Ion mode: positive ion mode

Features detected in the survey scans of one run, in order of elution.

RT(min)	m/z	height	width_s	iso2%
0.84	827.731	3.6e1	4	-
0.85	719.598	7.0e1	4	-
0.85	867.618	5.9e1	3	-
0.85	1134.525	5.5e1	3	-
0.85	642.961	3.5e1	4	-
0.85	102.054	6.9e1	7	-
0.85	1069.525	6.6e1	3	-
0.85	968.576	6.5e1	2	-
0.85	1033.557	6.4e1	3	-
0.85	219.024	5.0e1	5	-
0.85	1335.383	4.3e1	3	-
0.85	564.783	4.0e1	2	-
0.86	313.789	9.4e1	5	-
0.86	297.079	6.6e1	6	-
0.86	362.877	6.4e1	3	-
0.86	590.732	5.7e1	3	-
0.86	304.148	4.2e1	5	-
0.86	781.871	4.0e1	4	-
0.86	499.718	3.2e1	4	-
0.87	455.107	9.6e1	3	-
0.87	908.251	3.6e1	2	-
0.87	373.025	3.5e1	3	-
0.88	281.047	5.0e1	5	-
0.88	214.840	4.6e1	4	-
0.89	353.078	5.7e1	3	-
0.89	138.053	3.1e1	5	-
0.91	582.976	9.6e1	4	-
0.91	683.928	9.2e1	2	-
0.91	174.888	3.7e1	6	-
0.91	149.062	2.8e1	10	-
0.91	104.356	2.5e1	4	-
0.91	133.057	2.4e1	13	-
0.91	717.865	8.0e1	3	-
0.91	818.820	5.0e1	3	-
0.92	189.037	4.2e1	5	-
0.92	476.160	3.4e1	7	-
0.92	598.940	3.2e1	3	-
0.93	249.034	7.4e1	8	-
0.93	974.945	6.4e1	3	-
0.93	651.889	5.1e1	5	-
